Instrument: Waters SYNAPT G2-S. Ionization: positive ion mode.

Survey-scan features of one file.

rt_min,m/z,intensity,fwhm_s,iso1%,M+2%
1.19,136.9308,4.2e3,60,-,-
1.19,123.0553,2.7e3,20,-,-
1.19,131.9503,1.6e3,28,-,-
1.19,383.0916,1.6e3,20,-,-
1.19,199.0210,1.1e3,33,-,-
1.19,242.0988,1.1e3,33,-,-
1.19,195.9293,7.2e2,57,-,-
1.19,323.9214,7.0e2,20,-,-
1.19,341.9349,6.7e2,28,-,-
1.19,197.9262,4.9e2,45,-,-
1.19,139.9554,4.6e2,45,-,-
1.19,196.9762,3.7e2,28,-,-
1.19,273.0496,3.5e2,25,-,-
1.25,335.1680,1.7e3,20,50,-
1.25,231.0102,1.2e3,40,-,-
1.25,251.9370,8.8e2,32,-,-
1.25,333.0476,7.4e2,17,-,-
1.25,155.9716,3.7e2,20,-,-
1.25,138.9638,3.7e2,36,-,-
1.25,111.9607,2.9e2,40,-,-
1.33,132.1019,1.8e3,24,-,-
1.33,156.9807,1.8e3,20,-,-
1.33,413.2633,1.7e3,57,26,-
1.33,176.0658,1.2e3,16,-,-
1.33,291.1040,1.1e3,16,-,-
1.33,116.9726,3.6e2,28,-,-
1.33,162.9969,3.0e2,17,-,-
1.33,179.0630,2.9e2,28,-,-
1.38,232.1534,2.7e3,45,16,-
1.38,217.9862,2.5e3,16,-,-
1.38,175.9764,2.4e3,16,-,-
1.38,157.9657,2.2e3,16,-,-
1.38,306.0017,1.9e3,16,-,-
1.38,240.9775,1.4e3,25,-,-
1.38,262.0135,1.2e3,12,-,-
1.38,161.9602,1.1e3,25,-,-
1.38,253.9508,6.9e2,12,-,-
1.38,143.9502,6.9e2,16,-,-
1.38,169.9055,6.6e2,36,-,-
1.38,180.0625,6.5e2,23,-,-
1.38,113.9756,5.0e2,16,-,-
1.38,211.9405,3.4e2,25,-,-
1.38,335.0277,3.1e2,20,-,-
1.38,174.9681,2.9e2,28,-,-
1.38,159.9571,2.7e2,16,-,-
1.46,154.0495,1.9e3,15,-,-
1.46,140.0680,1.8e3,41,-,-
1.46,233.9814,1.2e3,36,-,-
1.46,143.0010,1.0e3,20,-,-
1.46,113.9396,8.0e2,36,-,-
1.46,203.9711,5.2e2,20,-,-
1.46,414.2650,4.9e2,45,-,-
1.46,227.9370,4.6e2,28,-,-
1.46,235.9410,4.4e2,20,-,-
1.46,102.9548,3.6e2,23,-,-
1.46,301.0752,2.9e2,33,-,-
1.46,218.8671,2.8e2,32,-,-
1.52,171.1485,6.2e2,80,-,-
1.52,215.1387,4.8e2,28,-,-
1.52,150.9135,4.3e2,40,-,-
1.52,127.9555,3.7e2,28,-,-
1.52,229.1396,3.3e2,45,-,-
1.52,183.9212,3.2e2,20,-,-
1.52,197.9013,3.1e2,28,-,-
1.52,193.1296,2.6e2,36,-,-
1.52,125.9727,2.4e2,23,-,-
1.52,255.9435,2.3e2,25,-,-
1.52,101.9648,2.2e2,41,-,-
1.52,168.9233,2.1e2,20,-,-
1.58,348.1755,1.0e3,20,-,-
1.58,316.9839,4.2e2,33,-,-
1.58,134.9422,4.0e2,36,-,-
1.58,239.1004,3.9e2,16,-,-
1.58,205.0027,3.4e2,28,-,-
1.58,237.9367,3.2e2,33,-,-
1.58,166.9589,3.1e2,36,-,-
1.58,250.9538,2.9e2,33,-,-
1.58,144.9810,2.7e2,23,-,-
1.58,196.9122,2.6e2,32,-,-
1.58,231.8873,2.0e2,20,-,-
1.66,191.9397,2.0e3,45,-,-
1.66,245.8935,1.6e3,23,-,-
1.66,209.9271,1.3e3,40,-,-
1.66,112.9557,1.2e3,57,-,-
1.66,115.9641,9.6e2,57,-,-
1.66,114.9699,8.4e2,52,-,-
1.66,309.9357,7.6e2,33,-,-
1.66,184.8844,7.2e2,20,-,-
1.66,153.9107,7.1e2,52,-,-
1.66,197.9605,6.4e2,25,-,-
1.66,290.8568,6.2e2,25,-,-
1.66,164.9204,5.2e2,32,-,-
1.66,149.9066,4.9e2,36,-,-
1.66,136.9209,4.6e2,16,-,-
1.66,124.9552,4.5e2,36,-,-
1.66,193.9167,4.5e2,20,-,-
1.66,266.9143,4.1e2,20,-,-
1.66,199.1805,3.3e2,33,-,-
1.66,241.8833,2.8e2,28,-,-
1.66,258.8968,2.8e2,33,-,-
1.66,213.8885,2.5e2,32,-,-
1.72,268.9096,3.8e3,28,-,-
1.72,167.9166,1.9e3,45,-,-
1.72,151.9219,1.9e3,33,-,-
1.72,208.9430,1.7e3,37,-,-
1.72,250.8995,1.4e3,23,-,-
1.72,218.9279,1.3e3,41,-,-
1.72,236.9382,1.2e3,32,-,-
1.72,181.9322,1.1e3,20,-,-
1.72,192.9476,1.1e3,23,-,-
1.72,152.0566,9.9e2,20,-,-
1.72,117.9347,8.8e2,40,-,-
1.72,158.9610,8.7e2,40,-,-
1.72,126.9713,8.6e2,52,-,-
1.72,247.8857,5.6e2,25,-,-
1.72,179.9171,5.3e2,28,-,-
1.72,172.9773,4.6e2,20,-,-
1.72,137.9633,4.4e2,36,-,-
1.72,101.9395,4.1e2,40,-,-
1.72,227.8834,4.0e2,20,-,-
1.72,213.9211,3.7e2,33,-,-
1.72,111.9679,3.5e2,36,-,-
1.72,270.8899,3.3e2,16,-,-
1.80,130.9665,1.5e3,45,-,-
1.80,194.1171,1.3e3,16,-,-
1.85,130.0498,1.4e3,13,-,-
1.85,100.9568,1.3e3,57,-,-
2.06,129.1020,3.1e3,17,-,-
2.21,213.1092,3.5e3,21,-,-
2.50,642.5130,3.8e3,16,-,-
2.50,589.3087,1.9e3,26,-,-
2.50,140.0681,1.7e3,79,-,-
2.50,706.4651,1.7e3,16,-,-
2.56,576.7622,3.0e3,17,-,-
2.56,785.0674,2.6e3,24,-,-
2.56,785.2951,2.3e3,21,-,-
2.56,276.9740,2.0e3,26,-,-
2.56,642.7858,1.9e3,16,-,-
2.64,642.7118,3.4e3,13,-,-
2.64,672.3464,2.5e3,29,-,-
2.64,706.8627,1.9e3,21,-,-
2.64,270.9569,1.5e3,29,-,-
2.64,136.9310,1.1e3,107,-,-
2.78,757.0076,2.9e3,17,109,-
2.78,800.9045,2.5e3,17,-,-
2.78,712.0267,2.3e3,24,-,-
2.78,712.2529,1.9e3,21,-,-
2.78,550.9153,1.6e3,25,-,-
2.78,267.1181,1.3e3,22,-,-
2.84,377.2130,4.5e3,33,-,-
2.84,823.7478,4.3e3,12,-,-
2.84,756.8866,4.2e3,12,102,-
2.84,706.0719,4.0e3,12,-,-
2.84,605.9076,3.2e3,17,-,-
2.84,706.3537,2.8e3,12,-,-
2.84,823.9171,2.2e3,16,-,-
2.84,306.9848,1.4e3,50,-,-
2.84,642.3409,1.4e3,34,-,-
2.84,824.4136,9.0e2,21,-,-
2.92,391.1927,1.5e3,24,-,-
2.92,371.1297,1.1e3,41,-,-
2.92,382.0756,1.0e3,53,-,-
2.92,700.3444,7.7e2,25,-,-
2.98,170.0962,1.5e3,69,-,-
2.98,365.1033,6.3e2,114,-,-
3.12,201.9554,1.8e3,124,-,-
3.18,732.3668,4.3e3,17,-,-
3.18,650.8828,4.2e3,17,71,-
3.18,741.2474,4.1e3,12,-,-
3.18,846.9973,3.9e3,17,-,-
3.18,650.7731,2.9e3,29,147,-
3.18,658.7743,2.7e3,12,-,-
3.18,732.6185,2.5e3,17,-,-
3.18,593.0000,2.2e3,17,-,-
3.18,141.9832,1.4e3,87,-,-
3.18,317.1562,1.4e3,17,-,-
3.18,659.2198,1.2e3,17,-,-
3.18,658.6634,1.1e3,24,-,-
3.18,150.9138,5.2e2,37,-,-
3.26,836.5634,4.0e3,17,-,-
3.26,347.2025,3.9e3,20,-,-
3.26,740.9970,3.7e3,17,-,-
3.26,741.1204,3.6e3,17,-,-
3.26,650.6587,3.6e3,17,189,-
3.26,836.4183,3.5e3,17,-,-
3.26,836.9889,3.5e3,17,-,-
3.26,846.7110,3.3e3,20,-,-
3.26,658.9966,3.3e3,17,-,-
3.26,658.8869,3.2e3,17,-,-
3.26,780.3883,2.6e3,13,-,-
3.26,585.8957,2.6e3,20,-,-
3.26,846.5688,2.5e3,20,-,-
3.26,846.8480,2.3e3,20,-,-
3.26,837.1362,2.2e3,17,-,-
3.26,740.8710,2.1e3,17,133,-
3.26,847.1362,2.0e3,17,-,-
3.26,741.4986,1.4e3,13,-,-
3.26,731.8613,8.5e2,24,-,-
3.26,199.1803,4.1e2,109,-,-
3.32,731.9896,2.6e3,20,113,-
